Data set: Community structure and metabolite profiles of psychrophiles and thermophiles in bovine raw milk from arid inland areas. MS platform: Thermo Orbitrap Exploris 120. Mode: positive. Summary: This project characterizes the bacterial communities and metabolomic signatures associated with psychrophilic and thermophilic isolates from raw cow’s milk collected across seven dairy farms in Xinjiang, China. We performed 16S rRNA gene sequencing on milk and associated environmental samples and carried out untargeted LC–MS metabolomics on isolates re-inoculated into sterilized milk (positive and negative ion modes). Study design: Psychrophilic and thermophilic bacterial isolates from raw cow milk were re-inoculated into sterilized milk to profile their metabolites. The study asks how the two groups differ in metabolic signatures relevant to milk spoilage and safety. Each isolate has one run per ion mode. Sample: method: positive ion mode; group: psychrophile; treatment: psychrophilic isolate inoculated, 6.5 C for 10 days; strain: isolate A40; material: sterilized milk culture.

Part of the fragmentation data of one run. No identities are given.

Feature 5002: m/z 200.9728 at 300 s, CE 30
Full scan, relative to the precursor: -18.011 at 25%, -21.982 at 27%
mz,intensity
88.3440,81
112.6630,63
114.9715,100
141.2319,71
154.0427,75
190.2775,72

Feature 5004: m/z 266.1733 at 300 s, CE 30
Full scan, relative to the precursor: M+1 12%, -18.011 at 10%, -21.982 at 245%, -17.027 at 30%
mz,intensity
56.9115,84
67.9433,86
87.3188,100
266.1707,95

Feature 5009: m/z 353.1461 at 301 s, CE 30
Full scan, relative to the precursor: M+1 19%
mz,intensity
59.0492,9
103.0754,12
124.3348,8
353.1460,100

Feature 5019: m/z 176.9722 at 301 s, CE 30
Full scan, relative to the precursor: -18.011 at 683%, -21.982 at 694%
mz,intensity
59.1281,100
66.8723,94
105.2501,87
124.4057,96

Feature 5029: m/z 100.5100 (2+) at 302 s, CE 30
mz,intensity
48.6837,4
51.1045,4
59.0605,100
60.0446,12
67.0359,4
67.6026,4
79.0183,13
106.2419,5
124.6061,4
168.5249,4

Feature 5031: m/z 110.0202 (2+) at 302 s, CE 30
mz,intensity
68.9934,3
77.9989,43
86.0065,3
87.0042,100
87.5055,5
88.0043,7
89.5069,51
90.0084,4
96.0095,3
97.5146,2
98.5122,58
99.0136,5
99.5124,8
110.0202,43
113.9639,27
118.5278,3
131.9745,13
154.9906,7

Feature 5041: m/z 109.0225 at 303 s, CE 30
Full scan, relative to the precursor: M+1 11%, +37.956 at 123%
mz,intensity
42.0339,24
68.9934,3
77.0013,4
77.9988,37
86.0065,9
87.0041,100
96.0095,4
98.0143,3
109.0226,4

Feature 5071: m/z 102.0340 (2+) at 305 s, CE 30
mz,intensity
56.9649,30
58.5047,4
59.0605,35
60.0445,9
61.0072,4
67.5100,11
70.0127,29
79.0180,100
79.5199,5
81.5206,33
85.0286,6
88.0233,24
90.5260,93
99.5312,14
102.0340,90
110.5417,9
111.0392,15
122.5473,17

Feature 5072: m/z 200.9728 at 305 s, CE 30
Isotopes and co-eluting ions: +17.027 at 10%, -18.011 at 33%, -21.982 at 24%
mz,intensity
84.0814,79
114.9717,100
122.1616,70
142.8927,65
184.0777,71

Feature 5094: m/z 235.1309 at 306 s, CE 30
mz,intensity
86.0966,100
235.1307,18

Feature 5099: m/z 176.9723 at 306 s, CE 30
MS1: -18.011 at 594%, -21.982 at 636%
mz,intensity
41.1733,76
44.7970,99
53.4842,100
63.6622,84
63.7055,83
105.0340,79
114.9722,96

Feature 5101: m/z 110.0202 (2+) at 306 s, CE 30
mz,intensity
68.9934,4
77.9988,44
78.5004,3
86.0065,3
87.0041,100
87.5055,5
88.0043,8
89.5068,53
90.0083,4
96.0096,2
98.5122,62
99.0135,4
99.5123,9
110.0202,46
113.9638,28
118.5279,2
131.9744,13
154.9905,8

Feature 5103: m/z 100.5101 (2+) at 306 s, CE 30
mz,intensity
47.4165,4
47.9080,4
56.9650,4
59.0605,100
60.0447,15
67.2911,4
70.8271,4
79.0179,9
103.0450,4
154.3887,4
155.2517,4
192.5928,4

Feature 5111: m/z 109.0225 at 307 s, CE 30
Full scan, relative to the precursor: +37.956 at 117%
mz,intensity
42.0340,24
68.9935,3
77.0012,4
77.9989,37
86.0066,9
87.0042,100
96.0095,4
98.0142,3
109.0226,5

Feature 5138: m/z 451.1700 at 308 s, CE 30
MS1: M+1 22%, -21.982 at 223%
mz,intensity
125.0612,24
240.2323,23
377.1305,53
451.1694,100

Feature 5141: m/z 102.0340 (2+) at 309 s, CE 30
mz,intensity
56.9649,33
58.5046,4
59.0605,42
60.0445,9
61.0080,4
67.5101,10
70.0127,30
79.0180,98
81.5207,36
85.0285,6
88.0233,22
90.5260,91
91.0281,5
99.5314,17
102.0340,100
110.5417,10
111.0392,15
122.5474,20

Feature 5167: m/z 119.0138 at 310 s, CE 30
mz,intensity
55.0546,6
58.0654,8
59.0731,14
72.0809,100

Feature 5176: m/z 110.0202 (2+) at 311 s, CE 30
mz,intensity
68.9934,3
77.9989,43
86.0066,3
87.0042,100
87.5054,5
88.0043,9
89.5069,51
90.0085,3
90.5070,2
96.0095,2
97.5147,2
98.5122,62
99.0136,5
99.5124,10
110.0202,41
113.9639,28
131.9744,13
154.9906,8

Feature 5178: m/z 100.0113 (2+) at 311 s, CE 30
mz,intensity
46.5128,6
53.1268,6
58.5607,6
59.0605,100
60.0445,9
71.4536,5
75.0992,6
89.9988,6
96.4692,5
117.3125,6
118.8750,5
138.6467,5
145.7212,6

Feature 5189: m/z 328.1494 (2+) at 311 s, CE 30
mz,intensity
72.0811,38
74.5276,28
103.1105,31
107.0495,58
147.0203,26
235.5915,28
276.1200,70
276.6234,46
277.0603,25
285.1257,100
285.6265,40
305.6409,36
360.4789,26
379.4077,30
426.3564,27

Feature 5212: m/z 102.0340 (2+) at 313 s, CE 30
mz,intensity
56.9649,20
58.5047,8
59.0605,27
60.0445,6
61.0077,5
67.5101,13
70.0127,36
76.5155,2
79.0180,100
79.5198,4
81.5206,16
85.0287,4
88.0233,19
90.5260,39
99.5309,7
102.0341,13

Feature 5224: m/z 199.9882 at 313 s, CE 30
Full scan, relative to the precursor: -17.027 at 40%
mz,intensity
57.0701,62
71.0857,38
74.0968,100
100.0759,48
114.9714,35
132.1018,43
148.9777,30
154.0426,31

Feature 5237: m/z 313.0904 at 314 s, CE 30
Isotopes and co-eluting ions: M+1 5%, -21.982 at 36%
mz,intensity
57.0700,100
68.9919,62

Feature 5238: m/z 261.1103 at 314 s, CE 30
mz,intensity
62.3834,94
92.1105,100
151.6264,96
219.5490,99

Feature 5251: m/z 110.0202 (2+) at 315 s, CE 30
mz,intensity
68.9935,3
77.9989,44
86.0066,4
87.0042,100
87.5056,5
88.0044,11
89.5069,51
90.0086,4
90.5070,3
96.0095,3
98.0142,2
98.5122,58
99.0136,5
99.5124,12
110.0202,42
113.9639,28
131.9745,13
154.9905,7

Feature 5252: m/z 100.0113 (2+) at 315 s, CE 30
mz,intensity
57.5611,5
59.0605,100
60.0446,10
91.9936,6
93.0372,6
135.5145,6

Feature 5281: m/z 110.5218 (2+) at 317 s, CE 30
mz,intensity
77.9988,43
79.4980,5
87.0041,100
87.5054,6
88.0043,19
88.5032,17
89.5068,42
90.5070,4
91.0059,5
97.0097,4
98.5122,50
99.0136,5
99.5123,17
100.0112,10
110.5216,3
113.9638,26
131.9744,12
154.9905,6

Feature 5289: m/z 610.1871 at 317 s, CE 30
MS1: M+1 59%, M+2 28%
mz,intensity
73.0471,51
86.0277,15
91.0578,34
114.0746,14
149.0455,20
239.0961,49
239.8131,15
281.0547,15
285.0114,100
299.0630,53
344.9804,19
355.0701,94
356.0769,22
385.1081,14
440.2042,14
463.8188,15
556.7974,13

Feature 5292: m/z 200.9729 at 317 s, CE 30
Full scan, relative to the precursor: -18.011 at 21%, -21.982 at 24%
mz,intensity
49.1698,62
50.2643,52
57.0700,100
69.0986,51

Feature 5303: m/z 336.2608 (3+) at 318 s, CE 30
mz,intensity
123.1172,68
143.0941,21
145.0500,22
193.1382,20
202.1082,100
268.5413,18
283.2643,63
302.1977,35
312.2541,41
340.3221,70
400.6122,15

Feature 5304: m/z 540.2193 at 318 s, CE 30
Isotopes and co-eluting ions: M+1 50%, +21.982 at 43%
mz,intensity
72.0557,30
120.9783,31
123.8320,31
138.8385,27
154.0507,84
168.0656,100
194.0449,70
208.0603,50
278.2912,34

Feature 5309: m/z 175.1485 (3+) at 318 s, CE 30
mz,intensity
58.1337,5
81.0700,16
91.0547,10
93.0701,14
95.0855,7
105.0702,9
107.0855,6
119.0859,25
133.1016,36
133.9271,8
147.1172,22
151.9386,9
165.2410,6
175.1484,100
249.6819,8
258.6685,7

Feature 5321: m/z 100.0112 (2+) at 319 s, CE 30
mz,intensity
55.0181,3
55.0544,4
59.0605,100
60.0446,12
72.0448,2
83.0127,2
83.0857,3

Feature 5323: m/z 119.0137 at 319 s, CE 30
mz,intensity
56.9437,5
59.0732,13
72.0810,100
91.0543,6

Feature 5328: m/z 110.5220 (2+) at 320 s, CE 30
mz,intensity
77.9989,49
79.4980,8
87.0042,100
87.5056,6
88.0044,20
88.5033,20
89.5069,40
90.5070,4
91.0060,5
96.0096,3
97.0097,5
98.5122,49
99.0137,5
99.5124,20
100.0113,12
113.9639,30
131.9745,11
154.9907,5

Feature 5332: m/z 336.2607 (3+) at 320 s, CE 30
mz,intensity
123.1180,75
124.5062,12
143.0948,60
143.5964,13
145.0493,18
193.1404,19
202.1082,100
203.1115,25
227.1414,22
243.1479,17
245.1532,23
283.2625,67
302.1971,38
312.2556,41
340.3220,100
341.2432,21
341.3274,20
806.7623,15

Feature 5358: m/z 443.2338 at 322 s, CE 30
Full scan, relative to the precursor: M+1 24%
mz,intensity
399.1738,1
443.2336,100

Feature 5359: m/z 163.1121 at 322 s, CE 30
mz,intensity
163.0394,100
163.1121,68
164.0435,12
164.1167,4
543.0626,4
801.2849,3
1442.8574,4
2191.8857,4

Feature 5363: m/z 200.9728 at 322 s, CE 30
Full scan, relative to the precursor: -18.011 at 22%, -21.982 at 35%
mz,intensity
54.4240,38
55.6170,39
57.0701,100
58.7829,49
58.7874,38
60.7175,40
84.3390,50
89.8785,54
145.9430,38

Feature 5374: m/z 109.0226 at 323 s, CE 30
mz,intensity
42.0340,21
68.9935,2
77.0013,4
77.9989,39
86.0066,8
87.0042,100
96.0096,3
98.0140,2
109.0226,2

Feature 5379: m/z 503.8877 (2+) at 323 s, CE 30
mz,intensity
107.9194,8
123.1172,33
182.3217,8
202.1087,34
218.7293,7
283.2655,21
284.1864,13
340.3227,100
341.3253,21
385.2704,7
585.3781,32
823.6149,13

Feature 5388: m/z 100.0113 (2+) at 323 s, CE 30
mz,intensity
54.0551,5
59.0605,100
60.0446,16
66.7733,5
83.0857,5
198.3850,6

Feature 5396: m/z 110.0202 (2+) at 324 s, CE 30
mz,intensity
68.9934,4
77.9988,42
86.0065,4
87.0042,100
87.5056,5
88.0044,16
88.5031,4
89.5068,60
90.0084,4
90.5070,4
98.5122,68
99.0135,5
99.5124,18
110.0202,60
113.9639,28
118.5278,3
131.9744,14
154.9905,10

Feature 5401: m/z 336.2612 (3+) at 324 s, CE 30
mz,intensity
123.1171,100
145.0496,10
184.1341,9
193.1387,45
193.6409,10
202.1077,68
283.2639,58
284.1864,9
284.2675,9
302.1970,44
312.2531,21
312.7552,10
324.2173,14
340.3217,97
341.2457,9
341.3247,22
345.2385,19
540.4268,16

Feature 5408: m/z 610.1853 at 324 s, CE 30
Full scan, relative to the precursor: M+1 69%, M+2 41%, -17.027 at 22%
mz,intensity
73.0469,65
91.0576,38
91.9618,13
149.0452,18
221.0849,25
239.0957,47
239.1488,13
281.0493,20
285.0097,91
299.0632,56
355.0717,100
356.0693,27
400.9806,19
498.6984,17

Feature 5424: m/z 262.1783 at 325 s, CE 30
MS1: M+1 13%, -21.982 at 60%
mz,intensity
51.0130,30
58.0654,34
72.9429,26
215.8689,24
262.1797,100

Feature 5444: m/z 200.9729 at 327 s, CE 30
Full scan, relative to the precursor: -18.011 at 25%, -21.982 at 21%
mz,intensity
143.8801,78
144.1023,100
149.0398,91

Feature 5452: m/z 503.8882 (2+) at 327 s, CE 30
mz,intensity
123.1174,33
133.4391,11
164.7078,11
202.1087,36
217.8333,11
221.1854,9
225.4271,10
283.2662,19
284.1872,24
340.3206,100
341.3245,32
353.2956,12
585.3790,28
588.9989,12
823.6111,16

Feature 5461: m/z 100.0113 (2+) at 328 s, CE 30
mz,intensity
55.0180,2
55.0544,3
59.0605,100
60.0445,12
72.0450,2
83.0858,3

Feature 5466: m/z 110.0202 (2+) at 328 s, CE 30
mz,intensity
68.9934,3
77.9988,43
86.0066,4
87.0041,100
87.5055,5
88.0043,18
88.5033,4
89.5068,67
90.0084,5
90.5070,6
97.0096,5
98.5122,71
99.0136,6
99.5124,23
110.0202,78
113.9638,29
131.9745,15
154.9905,12

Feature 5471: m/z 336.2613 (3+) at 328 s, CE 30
mz,intensity
123.1171,100
140.1439,9
145.0503,10
184.1343,9
193.1388,38
202.1079,63
203.1112,7
283.2639,55
284.1872,13
284.2671,10
302.1971,52
312.2537,23
312.7564,13
324.2182,15
340.3221,95
341.3236,18
345.2386,14
540.4254,11

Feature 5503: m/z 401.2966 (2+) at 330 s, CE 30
mz,intensity
84.0809,36
102.0916,100
123.1174,74
136.3909,13
173.9037,15
234.1794,43
234.6821,18
270.2803,48
284.1870,31
302.1978,45
418.3158,48
536.2352,16
618.4247,31

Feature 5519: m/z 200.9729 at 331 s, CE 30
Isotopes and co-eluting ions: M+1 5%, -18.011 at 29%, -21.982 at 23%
mz,intensity
47.0225,97
73.9606,100
172.0895,92

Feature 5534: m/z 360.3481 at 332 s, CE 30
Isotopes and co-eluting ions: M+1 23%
mz,intensity
57.0702,8
88.0760,15
102.0915,11
114.0728,8
270.2796,70
278.6923,7
291.7202,7
360.3503,100

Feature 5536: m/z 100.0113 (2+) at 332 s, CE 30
mz,intensity
55.0180,3
55.0545,4
59.0605,100
60.0445,12
72.0446,2
83.0130,3
83.0858,4

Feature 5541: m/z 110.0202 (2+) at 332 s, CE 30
mz,intensity
77.9988,45
86.0065,4
87.0041,100
87.5055,6
88.0043,20
88.5033,5
89.5068,64
90.0085,5
90.5070,6
97.0097,4
98.5122,70
99.0135,6
99.5124,28
100.0112,4
110.0202,74
113.9638,28
131.9744,15
154.9905,12

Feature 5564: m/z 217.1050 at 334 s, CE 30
mz,intensity
50.5876,9
53.0479,9
63.5174,10
98.4533,11
107.5788,10
109.9727,9
217.1046,100

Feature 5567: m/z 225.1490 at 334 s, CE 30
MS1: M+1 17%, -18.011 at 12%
mz,intensity
57.0701,4
58.0652,4
93.0701,10
121.0654,7
156.9763,6
165.0552,12
166.0590,3
178.9565,3
225.1496,100

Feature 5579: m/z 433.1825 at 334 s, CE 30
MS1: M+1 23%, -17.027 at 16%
mz,intensity
70.0162,48
85.0633,42
117.1235,43
165.0061,36
222.0403,40
250.0712,100
266.0642,92
280.0855,44
310.0948,41

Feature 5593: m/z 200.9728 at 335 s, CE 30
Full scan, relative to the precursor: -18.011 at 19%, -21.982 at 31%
mz,intensity
195.6660,100

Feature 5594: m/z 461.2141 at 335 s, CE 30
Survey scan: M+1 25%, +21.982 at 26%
mz,intensity
56.2918,92
72.4384,100
78.6483,87
92.1282,81
131.9069,83
320.8544,90
436.6105,85

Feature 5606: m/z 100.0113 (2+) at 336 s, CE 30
mz,intensity
59.0605,100
60.0445,12
72.0445,2
83.0856,3

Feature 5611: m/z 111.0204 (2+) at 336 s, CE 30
mz,intensity
77.9989,31
79.4980,31
87.0042,73
88.0044,48
88.5033,100
89.0018,12
89.5068,27
90.5070,12
91.0060,30
97.0098,11
98.5122,45
99.5124,52
100.0113,62
100.5101,14
111.0205,25
113.9639,22
116.9623,7
131.9746,8

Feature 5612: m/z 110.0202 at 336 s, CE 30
mz,intensity
42.0340,27
68.9933,3
77.9989,41
78.9990,3
86.0066,4
87.0042,100
88.0044,24
90.0083,3
96.0096,3
97.0097,6
98.0138,2
99.0137,3
100.0114,4
110.0202,28

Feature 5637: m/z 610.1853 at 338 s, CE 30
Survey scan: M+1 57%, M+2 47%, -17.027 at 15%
mz,intensity
73.0470,74
91.0578,35
149.0448,17
167.0557,30
221.0861,41
239.0951,57
281.0525,20
285.0102,88
286.0099,22
299.0622,59
311.7926,11
344.9787,18
355.0709,100
356.0715,15
418.9959,24

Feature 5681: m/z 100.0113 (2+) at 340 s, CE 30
mz,intensity
55.0180,2
59.0605,100
60.0445,13
72.0445,2
72.0809,3
83.0131,2
83.0857,3

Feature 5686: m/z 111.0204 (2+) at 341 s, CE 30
mz,intensity
77.9989,26
79.4980,33
87.0042,67
88.0044,48
88.5033,100
89.0017,11
89.5068,33
90.5070,12
91.0059,37
97.0096,11
98.5122,41
99.5124,57
100.0113,72
100.5101,13
111.0204,31
113.9638,20
116.9622,8
131.9744,8

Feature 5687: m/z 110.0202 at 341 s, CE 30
mz,intensity
42.0340,25
68.9935,2
77.9989,43
78.9990,3
86.0067,4
87.0042,100
88.0044,26
90.0086,3
91.0061,2
96.0095,3
97.0097,6
98.0139,2
99.0137,4
100.0113,5
110.0202,26

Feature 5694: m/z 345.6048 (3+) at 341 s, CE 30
mz,intensity
109.5149,21
123.1173,69
143.0948,58
160.3803,18
161.3265,20
193.1394,27
202.1073,100
293.9079,19
308.0582,19
311.2949,56
326.2735,30
368.3501,99
369.3586,25
568.1885,20
725.6766,21
818.0519,20

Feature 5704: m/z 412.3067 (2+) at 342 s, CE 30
mz,intensity
97.0653,25
102.0917,13
109.0651,28
123.1174,43
140.1441,14
184.1343,15
202.1074,100
228.1251,13
237.1114,11
244.4925,13
249.5029,10
283.2640,53
284.2661,14
312.2527,53
312.7557,13
340.3226,68
341.2442,20
341.3255,12

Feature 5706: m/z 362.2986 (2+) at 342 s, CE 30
mz,intensity
81.0700,12
84.0810,6
102.0915,100
103.0948,4
123.1170,50
124.1202,4
283.2639,46
284.2669,8
299.3136,4
302.1967,43
303.2001,7
340.3217,80
341.3251,16
362.2984,5
424.3069,6
441.3338,7
540.4268,17
541.4291,6

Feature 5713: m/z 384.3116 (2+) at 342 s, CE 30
mz,intensity
81.0700,22
84.6006,12
95.0862,14
102.0915,43
123.1175,67
146.1179,86
147.1216,16
180.7778,16
184.0743,60
264.2694,32
283.2637,80
284.2670,13
340.3219,100
341.3291,25
346.2227,87
360.1017,14
563.3230,13
587.0175,14

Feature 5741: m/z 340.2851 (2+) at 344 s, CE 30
mz,intensity
72.0810,12
81.0700,27
83.0856,14
84.0808,9
95.0856,12
97.1013,14
102.0916,17
123.1170,64
140.1438,26
212.1658,9
258.1706,100
259.1742,12
283.2638,85
284.2661,14
322.3470,7
380.2792,15
397.3066,18
540.4222,8

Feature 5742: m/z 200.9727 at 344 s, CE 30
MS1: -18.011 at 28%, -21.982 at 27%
mz,intensity
77.3660,94
81.9043,96
123.3281,100
